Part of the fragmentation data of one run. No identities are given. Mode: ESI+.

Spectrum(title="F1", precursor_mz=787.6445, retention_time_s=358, peakList=[(184.0721, 49), (185.0757, 4), (646.4871, 9), (727.5768, 17), (728.4763, 11), (729.5919, 100), (744.4657, 5)])

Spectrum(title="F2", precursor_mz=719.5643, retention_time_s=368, peakList=[(184.0736, 100), (185.0766, 34), (186.0779, 14), (701.5871, 5)])

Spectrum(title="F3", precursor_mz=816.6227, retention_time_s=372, peakList=[(184.0736, 14), (758.5701, 100), (816.6169, 24)])

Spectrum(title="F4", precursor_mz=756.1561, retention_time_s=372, peakList=[(184.0726, 100), (185.0764, 9), (575.5002, 4)])

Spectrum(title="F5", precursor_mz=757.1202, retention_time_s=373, peakList=[(184.0724, 100), (185.0799, 6), (502.3316, 5), (754.6078, 5)])

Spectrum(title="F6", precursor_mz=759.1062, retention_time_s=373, peakList=[(124.9996, 7), (184.0725, 100), (185.0752, 7)])

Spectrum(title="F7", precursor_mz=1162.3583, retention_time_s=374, peakList=[(184.0738, 8), (758.5682, 100), (759.5731, 16), (780.5571, 10), (781.5497, 13), (782.5662, 8), (784.5884, 8), (806.5717, 5), (807.5659, 6), (808.5865, 46), (1162.3416, 18)])

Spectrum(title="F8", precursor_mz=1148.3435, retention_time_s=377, peakList=[(184.0715, 22), (693.5504, 9), (730.5742, 7), (748.5343, 15), (754.5790, 15), (758.5694, 100), (759.5732, 20), (760.5913, 18), (780.5626, 59), (784.5785, 31), (784.6038, 17), (785.5727, 11), (807.5734, 11), (808.5918, 8)])

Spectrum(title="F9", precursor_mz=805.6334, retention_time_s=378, peakList=[(184.0732, 48), (622.4885, 10), (746.4841, 14), (747.5714, 32), (784.5834, 100), (785.5860, 89), (786.5892, 4)])

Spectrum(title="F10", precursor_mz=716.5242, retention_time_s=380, peakList=[(184.0733, 11), (575.5020, 100), (716.5309, 65)])

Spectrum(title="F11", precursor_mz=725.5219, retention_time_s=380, peakList=[(337.2737, 13), (338.2758, 14), (388.2579, 8), (389.2633, 7), (390.2773, 1), (460.2777, 1), (461.2861, 2), (575.5067, 1), (583.4922, 1), (583.5139, 1), (584.5108, 18), (666.4904, 2), (707.5070, 2), (725.5273, 100)])

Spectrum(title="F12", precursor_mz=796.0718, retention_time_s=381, peakList=[(184.0728, 99), (602.5202, 5), (623.5020, 14), (624.5035, 6), (747.4946, 15), (748.4998, 9), (784.5844, 100), (785.5887, 88), (786.5964, 6), (790.5708, 13), (796.0701, 18)])

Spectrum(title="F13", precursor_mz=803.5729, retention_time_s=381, peakList=[(184.0734, 8), (413.2692, 4), (478.3277, 6), (502.3289, 5), (503.3153, 2), (528.3193, 2), (528.3495, 4), (575.4855, 2), (580.5385, 2), (601.5177, 5), (716.5197, 3), (716.5500, 5), (784.5858, 3), (803.5612, 100)])

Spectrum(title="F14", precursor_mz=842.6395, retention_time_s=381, peakList=[(184.0730, 12), (784.5831, 100), (842.6325, 23)])

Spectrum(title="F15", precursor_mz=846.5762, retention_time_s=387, peakList=[(120.0213, 11), (184.0734, 100), (561.2616, 7), (612.5445, 21), (663.4325, 11), (731.6038, 7), (758.5666, 6), (759.5811, 50), (764.5388, 6), (764.5696, 13), (787.4731, 34), (787.5300, 7), (788.6017, 20), (829.5364, 19)])

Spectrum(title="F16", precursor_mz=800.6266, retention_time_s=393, peakList=[(184.0736, 46), (185.0754, 7), (742.5738, 100), (768.5895, 10), (790.5739, 6)])

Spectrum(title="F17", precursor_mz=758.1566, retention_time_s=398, peakList=[(184.0732, 100), (185.0767, 7)])

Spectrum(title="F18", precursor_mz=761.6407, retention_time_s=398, peakList=[(86.0978, 4), (125.0001, 10), (184.0727, 100), (184.9617, 5), (185.0750, 41), (497.3422, 4), (759.1586, 15)])

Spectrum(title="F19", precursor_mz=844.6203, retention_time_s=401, peakList=[(184.0730, 16), (786.6001, 100), (844.6295, 60)])

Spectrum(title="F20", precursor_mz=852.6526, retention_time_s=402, peakList=[(184.0732, 12), (794.6050, 100), (852.6559, 25)])

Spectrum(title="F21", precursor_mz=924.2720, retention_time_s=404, peakList=[(281.0526, 3), (341.0114, 10), (355.0732, 20), (371.1044, 28), (429.0873, 21), (445.1211, 14), (519.1452, 3), (673.5081, 2), (786.6059, 2), (833.5818, 2), (837.6172, 8), (864.5396, 2), (889.2280, 9), (924.2645, 100)])

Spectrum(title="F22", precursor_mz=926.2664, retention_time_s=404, peakList=[(184.0709, 22), (355.0671, 12), (356.0741, 17), (357.0643, 9), (372.0986, 13), (430.0987, 18), (431.0919, 8), (445.1193, 13), (786.5988, 29), (810.5669, 13), (810.5961, 61), (811.6005, 68), (811.6330, 21), (926.2692, 100)])

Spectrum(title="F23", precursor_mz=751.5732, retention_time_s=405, peakList=[(203.1786, 6), (269.2266, 4), (361.2734, 88), (362.2774, 100), (388.2906, 5), (390.2765, 71), (391.2802, 64), (484.2816, 8), (485.2859, 10), (609.5214, 5), (610.5270, 76), (733.5422, 10)])

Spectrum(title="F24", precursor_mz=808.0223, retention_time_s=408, peakList=[(184.0730, 47), (185.0755, 6), (603.5353, 4), (625.5162, 19), (749.5079, 23), (786.5992, 74), (787.6045, 100), (788.6062, 43)])

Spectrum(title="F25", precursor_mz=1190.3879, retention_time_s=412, peakList=[(184.0725, 6), (749.5114, 6), (786.6006, 70), (787.6037, 8), (808.5771, 100), (809.5884, 10), (1190.3744, 62)])

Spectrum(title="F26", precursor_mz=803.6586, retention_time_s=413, peakList=[(184.0732, 28), (413.2653, 8), (743.5766, 5), (744.5860, 4), (745.5944, 52), (803.6569, 100)])

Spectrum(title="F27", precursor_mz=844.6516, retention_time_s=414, peakList=[(184.0735, 12), (786.6012, 100), (844.6462, 29)])

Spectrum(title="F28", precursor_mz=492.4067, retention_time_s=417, peakList=[(60.0847, 4), (102.1274, 100), (149.0220, 4), (251.0467, 11), (307.1093, 14), (363.1695, 27), (411.0972, 5), (419.2328, 20), (475.2940, 40), (492.4034, 64)])

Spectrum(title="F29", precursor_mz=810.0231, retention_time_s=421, peakList=[(184.0733, 100), (625.5157, 8), (626.5221, 15), (749.4776, 4), (750.5027, 26), (784.5741, 5), (806.5782, 4), (807.6448, 4), (807.9958, 4)])

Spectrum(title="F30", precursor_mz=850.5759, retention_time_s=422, peakList=[(162.9544, 1), (184.0732, 7), (629.5422, 1), (667.5073, 1), (709.5138, 1), (709.5376, 1), (747.4462, 1), (763.6057, 4), (768.5909, 4), (790.5086, 5), (791.4987, 12), (794.6093, 12), (847.8737, 1), (850.5768, 100)])

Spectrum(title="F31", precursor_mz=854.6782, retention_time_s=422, peakList=[(184.0731, 11), (795.6053, 6), (796.6175, 100)])

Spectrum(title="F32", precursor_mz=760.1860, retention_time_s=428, peakList=[(184.0731, 100), (185.0763, 9), (742.6279, 5)])

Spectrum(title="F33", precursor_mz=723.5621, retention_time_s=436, peakList=[(580.5356, 27), (581.5392, 19), (582.5424, 100), (723.5616, 82)])

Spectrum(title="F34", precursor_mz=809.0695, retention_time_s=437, peakList=[(184.0730, 45), (580.5266, 10), (624.5695, 20), (625.5683, 80), (721.5638, 20), (725.5025, 11), (748.5609, 34), (749.5671, 100), (750.5661, 25), (774.5790, 20), (783.6219, 15), (783.6516, 15), (784.5905, 44), (784.6460, 19)])

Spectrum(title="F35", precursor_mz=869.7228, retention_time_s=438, peakList=[(184.0733, 21), (811.6676, 100), (813.6196, 12)])

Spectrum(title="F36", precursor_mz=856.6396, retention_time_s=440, peakList=[(184.0732, 16), (798.6346, 88), (856.6415, 100)])

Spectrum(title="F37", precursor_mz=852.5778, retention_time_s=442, peakList=[(162.9549, 2), (184.0734, 22), (185.0769, 3), (262.0473, 2), (792.4822, 2), (792.5166, 10), (792.5472, 3), (793.5101, 28), (794.6046, 30), (796.6151, 15), (822.6175, 2), (822.6499, 2), (849.9387, 2), (852.5792, 100)])

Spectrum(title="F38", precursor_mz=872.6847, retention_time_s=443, peakList=[(184.0733, 16), (814.6299, 100)])

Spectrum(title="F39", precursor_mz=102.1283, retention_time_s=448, peakList=[(58.0678, 6), (60.0475, 25), (60.0840, 36), (74.0984, 3), (102.1293, 100)])

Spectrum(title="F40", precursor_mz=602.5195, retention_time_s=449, peakList=[(88.1128, 100), (262.2545, 49), (280.2603, 19), (550.6125, 27), (550.6479, 11), (602.5279, 83)])

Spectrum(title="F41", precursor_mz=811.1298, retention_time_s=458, peakList=[(184.0719, 17), (626.5812, 7), (627.5900, 56), (628.5964, 5), (750.5591, 8), (751.5811, 100), (752.5786, 12), (787.6677, 19)])

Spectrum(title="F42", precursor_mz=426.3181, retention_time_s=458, peakList=[(84.0795, 1), (104.1039, 1), (118.9208, 1), (162.9471, 11), (180.9504, 1), (184.0728, 3), (222.0184, 6), (264.2700, 14), (285.6899, 1), (294.2049, 2), (382.1857, 1), (404.3222, 3), (417.3169, 14), (426.3198, 100)])

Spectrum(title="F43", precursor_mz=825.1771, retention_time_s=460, peakList=[(184.0731, 87), (185.0741, 7), (652.6046, 12), (653.6047, 12), (766.5602, 6), (776.5950, 19), (777.5909, 18), (813.6827, 100), (814.6846, 100), (819.6460, 4), (825.1702, 30)])

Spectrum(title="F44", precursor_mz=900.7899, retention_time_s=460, peakList=[(184.0734, 84), (813.6840, 100), (900.8005, 5)])

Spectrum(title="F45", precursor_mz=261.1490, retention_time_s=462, peakList=[(54.9909, 5), (98.9753, 100), (99.9809, 22), (140.0026, 26), (141.0032, 26), (141.0441, 12), (158.9909, 17), (159.0334, 20), (160.0013, 19), (160.0329, 24), (160.0471, 13), (177.0818, 13), (201.0585, 24)])

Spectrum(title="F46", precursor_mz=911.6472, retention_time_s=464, peakList=[(184.0728, 3), (554.3338, 2), (792.5573, 1), (824.6555, 30), (852.6785, 2), (853.6812, 12), (911.6542, 100)])

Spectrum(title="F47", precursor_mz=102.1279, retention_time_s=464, peakList=[(58.0685, 7), (60.0480, 43), (60.0845, 30), (74.0984, 5), (102.1295, 100)])

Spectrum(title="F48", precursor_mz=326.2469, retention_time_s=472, peakList=[(88.1133, 74), (89.1136, 12), (127.0897, 5), (181.0881, 6), (183.0697, 5), (183.1327, 8), (225.1128, 9), (225.1479, 6), (239.1422, 24), (268.1386, 10), (284.1567, 7), (284.1992, 11), (309.2179, 19), (326.2461, 100)])

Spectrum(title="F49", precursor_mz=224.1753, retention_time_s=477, peakList=[(122.0732, 5), (122.9520, 7), (123.0593, 13), (141.1011, 16), (141.1357, 10), (150.0252, 7), (163.9661, 10), (164.0219, 5), (164.1234, 9), (165.0684, 5), (165.0995, 15), (182.1260, 27), (182.1621, 8), (224.1738, 100)])

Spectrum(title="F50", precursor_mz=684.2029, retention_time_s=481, peakList=[(147.0649, 2), (207.0310, 3), (221.0831, 6), (266.9986, 3), (281.0508, 4), (295.1033, 1), (341.0181, 21), (355.0707, 14), (400.9860, 2), (429.0893, 32), (684.2026, 100)])

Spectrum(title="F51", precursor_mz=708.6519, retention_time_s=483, peakList=[(88.1134, 100), (89.1151, 8), (495.2558, 10), (551.3237, 17), (593.5023, 6), (593.5607, 7), (603.5876, 30), (607.3765, 8), (607.3975, 12), (621.5880, 11), (663.4569, 42), (690.5258, 8), (690.6186, 6), (691.4850, 8)])

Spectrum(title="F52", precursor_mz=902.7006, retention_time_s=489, peakList=[(184.0724, 11), (815.6978, 12), (843.6136, 1), (844.6796, 1), (902.6967, 100)])

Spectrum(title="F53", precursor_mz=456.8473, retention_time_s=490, peakList=[(118.9165, 5), (162.9496, 18), (418.3264, 29), (418.8236, 6), (426.8153, 19), (427.3258, 100), (427.8287, 58), (436.3175, 15), (456.8466, 20)])

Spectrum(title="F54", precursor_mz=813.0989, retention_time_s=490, peakList=[(184.0741, 100), (632.6239, 15), (751.5533, 9), (808.5909, 23), (810.5768, 20), (810.6443, 5)])

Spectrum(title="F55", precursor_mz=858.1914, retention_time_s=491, peakList=[(184.0731, 21), (778.6089, 18), (779.6094, 6), (799.5001, 4), (815.7018, 55), (816.6801, 5), (837.6815, 100), (838.6863, 17), (839.6910, 5), (841.5939, 6), (841.6185, 10), (858.1919, 25)])

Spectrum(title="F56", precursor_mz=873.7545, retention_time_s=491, peakList=[(184.0727, 15), (815.6989, 100), (873.7505, 16)])

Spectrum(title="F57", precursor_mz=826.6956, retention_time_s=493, peakList=[(184.0734, 34), (436.3430, 9), (654.6139, 9), (778.6044, 21), (808.6986, 4), (815.6972, 100), (816.7025, 7)])

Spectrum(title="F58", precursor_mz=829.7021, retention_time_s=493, peakList=[(184.0729, 14), (185.0750, 1), (264.2680, 1), (265.2737, 1), (619.6270, 1), (630.6174, 1), (631.6267, 3), (633.6418, 1), (649.6342, 5), (654.6111, 1), (778.6180, 1), (811.6877, 13), (821.7067, 4), (829.6971, 100)])

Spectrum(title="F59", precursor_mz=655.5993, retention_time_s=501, peakList=[(59.0635, 52), (355.2798, 26), (355.2971, 26), (356.2802, 44), (356.2997, 37), (382.2947, 21), (383.3212, 23), (438.3727, 23), (494.4152, 12), (522.4401, 17), (578.5193, 22), (607.6131, 13), (620.5592, 18), (637.6314, 100)])

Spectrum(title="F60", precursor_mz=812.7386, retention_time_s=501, peakList=[(264.2689, 18), (614.6243, 14), (632.6337, 47), (650.6440, 7), (794.6873, 100)])

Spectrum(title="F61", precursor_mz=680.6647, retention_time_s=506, peakList=[(59.0630, 12), (264.2682, 1), (381.3004, 1), (383.3156, 1), (495.2664, 2), (519.4446, 1), (551.3281, 4), (604.6021, 3), (607.3907, 5), (622.6152, 1), (662.6422, 1), (663.4532, 15), (680.6664, 100)])

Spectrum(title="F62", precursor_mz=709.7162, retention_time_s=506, peakList=[(88.1135, 28), (264.2703, 3), (604.6022, 15), (622.6136, 7), (709.7169, 100)])

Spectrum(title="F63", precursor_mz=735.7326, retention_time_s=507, peakList=[(88.1131, 28), (264.2675, 3), (612.6098, 1), (630.6182, 17), (648.6263, 7), (735.7327, 100)])

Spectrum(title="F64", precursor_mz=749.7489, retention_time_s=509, peakList=[(101.1094, 5), (102.1289, 26), (184.0716, 3), (321.2129, 3), (630.5538, 2), (630.6273, 5), (632.6259, 10), (637.4766, 2), (650.6401, 3), (689.5486, 2), (714.6192, 3), (732.6382, 3), (747.2099, 2), (749.7411, 100)])

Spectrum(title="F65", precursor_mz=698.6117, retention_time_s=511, peakList=[(295.2279, 7), (369.3516, 96), (663.5713, 14), (698.6154, 100)])

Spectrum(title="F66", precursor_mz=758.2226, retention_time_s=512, peakList=[(147.0649, 2), (184.0733, 1), (207.0325, 2), (221.0837, 3), (266.9991, 1), (281.0505, 17), (295.1031, 1), (326.9669, 1), (341.0172, 8), (355.0704, 5), (415.0365, 5), (429.0882, 8), (503.1062, 14), (758.2203, 100)])

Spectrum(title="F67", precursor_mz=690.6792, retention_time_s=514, peakList=[(59.0628, 16), (337.2753, 7), (339.2814, 3), (369.3507, 12), (393.3318, 6), (575.5068, 6), (614.6124, 4), (630.6360, 4), (632.6536, 4), (655.5676, 23), (672.6283, 3), (673.5255, 3), (673.5746, 7), (690.6868, 100)])

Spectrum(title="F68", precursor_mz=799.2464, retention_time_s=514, peakList=[(59.0651, 5), (59.0771, 1), (149.0219, 2), (149.0291, 2), (184.0727, 7), (279.1588, 1), (391.2668, 6), (391.2834, 7), (392.2919, 12), (571.1392, 2), (677.1475, 2), (694.6125, 1), (739.0812, 1), (799.2521, 100)])

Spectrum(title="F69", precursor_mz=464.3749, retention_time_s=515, peakList=[(74.0982, 100), (88.1126, 11), (381.2078, 14), (464.3698, 83)])

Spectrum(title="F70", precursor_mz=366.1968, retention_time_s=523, peakList=[(88.1127, 34), (201.0467, 14), (279.0925, 100), (366.2013, 26)])

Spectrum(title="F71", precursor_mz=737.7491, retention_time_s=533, peakList=[(88.1131, 43), (264.2679, 5), (614.6238, 2), (632.6340, 29), (650.6431, 12), (737.7478, 100)])

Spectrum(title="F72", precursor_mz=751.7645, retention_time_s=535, peakList=[(88.1132, 12), (102.1280, 41), (264.2688, 3), (310.3116, 2), (311.3167, 2), (632.6335, 10), (634.6404, 6), (650.6462, 3), (694.3629, 2), (710.3812, 47), (711.3817, 4), (751.7635, 100)])

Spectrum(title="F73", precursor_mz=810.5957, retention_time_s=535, peakList=[(184.0727, 12), (627.5103, 1), (709.3845, 4), (750.5932, 1), (751.5345, 1), (751.5891, 1), (810.6002, 100)])

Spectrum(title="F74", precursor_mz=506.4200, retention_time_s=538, peakList=[(88.1133, 60), (102.1288, 8), (116.1434, 100), (419.2641, 18), (446.2588, 6), (506.4173, 83)])

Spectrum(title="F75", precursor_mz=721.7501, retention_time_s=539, peakList=[(59.0622, 3), (88.1129, 31), (369.3495, 2), (370.3473, 3), (397.2699, 11), (424.3861, 2), (451.2201, 7), (580.5412, 14), (606.5452, 3), (634.6484, 11), (658.6426, 3), (686.6214, 2), (704.6142, 4), (721.7527, 100)])

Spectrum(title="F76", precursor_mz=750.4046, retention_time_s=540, peakList=[(709.3780, 100), (750.4061, 15)])

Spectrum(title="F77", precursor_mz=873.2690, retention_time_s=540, peakList=[(59.0628, 5), (184.0720, 2), (786.5981, 12), (813.1647, 1), (813.4303, 3), (813.6035, 2), (855.7242, 1), (870.4520, 1), (873.2630, 100)])

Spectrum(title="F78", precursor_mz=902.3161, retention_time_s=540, peakList=[(88.1130, 33), (184.0773, 6), (599.5075, 8), (603.5289, 7), (674.6223, 5), (815.6556, 15), (815.6892, 5), (815.7158, 13), (840.5743, 9), (842.4669, 6), (842.5096, 13), (843.6134, 8), (843.6384, 7), (902.3170, 100)])

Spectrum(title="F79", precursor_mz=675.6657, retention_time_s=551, peakList=[(360.3515, 42), (640.6269, 100), (658.6390, 7), (675.6644, 15)])

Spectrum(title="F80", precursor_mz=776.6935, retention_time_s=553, peakList=[(88.1134, 8), (118.0856, 5), (184.0736, 7), (360.3492, 5), (369.3554, 6), (640.6262, 100), (658.6418, 5), (675.6683, 28), (680.6249, 13), (716.4705, 14), (716.5790, 10), (758.6072, 8), (759.7183, 12), (759.7656, 8)])

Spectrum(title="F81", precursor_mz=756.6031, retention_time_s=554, peakList=[(337.2414, 18), (397.2878, 2), (416.3096, 1), (696.5876, 34), (756.6080, 100)])

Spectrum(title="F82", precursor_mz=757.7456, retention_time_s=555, peakList=[(100.1125, 28), (337.2422, 11), (338.2470, 10), (697.5860, 33), (739.7351, 1), (757.7447, 100)])

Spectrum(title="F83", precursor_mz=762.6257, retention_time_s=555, peakList=[(184.0726, 4), (463.3786, 6), (465.3942, 10), (491.4091, 4), (601.5180, 6), (680.6216, 98), (702.6011, 4), (762.6332, 100)])

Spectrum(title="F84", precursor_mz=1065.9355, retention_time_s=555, peakList=[(149.0239, 9), (261.1507, 5), (279.1581, 6), (310.3116, 7), (391.2865, 100), (640.6270, 77), (641.5722, 5), (658.6393, 7), (669.6135, 6), (675.6358, 6), (675.6696, 33), (680.5854, 5), (1048.8597, 21), (1065.9447, 36)])

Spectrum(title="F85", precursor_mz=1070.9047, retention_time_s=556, peakList=[(413.2664, 99), (680.6241, 100)])

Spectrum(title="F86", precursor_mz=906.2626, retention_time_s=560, peakList=[(207.0332, 1), (221.0846, 3), (267.0005, 1), (281.0507, 4), (295.1042, 1), (341.0181, 5), (355.0699, 12), (415.0397, 1), (429.0891, 18), (503.1082, 2), (651.1415, 1), (889.2288, 1), (906.2578, 100)])

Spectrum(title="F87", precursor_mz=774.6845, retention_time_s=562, peakList=[(88.1131, 89), (184.0730, 44), (264.2733, 14), (502.4957, 25), (518.4867, 15), (522.5273, 20), (689.5804, 44), (712.5714, 13), (715.4615, 24), (716.4575, 12), (731.5064, 15), (756.5543, 12), (756.7181, 100), (757.5197, 12)])

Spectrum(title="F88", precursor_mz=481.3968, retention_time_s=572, peakList=[(88.1136, 64), (89.1173, 28), (90.1193, 9), (132.1398, 3), (257.0025, 9), (298.0845, 3), (393.2015, 3), (394.2471, 8), (413.2734, 13), (420.9423, 3), (421.3275, 3), (464.1332, 3), (464.3648, 4), (481.3994, 100)])

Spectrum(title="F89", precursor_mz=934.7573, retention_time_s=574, peakList=[(88.1134, 2), (589.4823, 2), (599.4990, 2), (613.4850, 3), (623.5053, 29), (625.5226, 8), (749.4164, 3), (827.6646, 1), (857.7115, 2), (874.5691, 3), (899.7610, 3), (917.7251, 12), (934.7521, 100)])

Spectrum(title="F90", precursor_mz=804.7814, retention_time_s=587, peakList=[(413.2625, 5), (414.2711, 5), (505.4239, 5), (507.4360, 5), (509.4569, 5), (522.5228, 31), (533.4531, 9), (540.5319, 11), (547.4677, 16), (559.4714, 3), (561.4887, 6), (575.5071, 6), (786.7708, 16), (804.7749, 100)])

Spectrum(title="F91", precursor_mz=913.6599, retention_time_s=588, peakList=[(600.5097, 5), (601.5178, 56), (602.5221, 100), (603.5310, 21), (604.5369, 46), (614.4741, 4), (626.5167, 4), (878.7303, 4), (896.7370, 40), (913.6681, 39)])

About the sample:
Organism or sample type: Homo sapiens
Method: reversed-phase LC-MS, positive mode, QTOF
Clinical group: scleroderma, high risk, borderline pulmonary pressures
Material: plasma
Treatment: rest
Study: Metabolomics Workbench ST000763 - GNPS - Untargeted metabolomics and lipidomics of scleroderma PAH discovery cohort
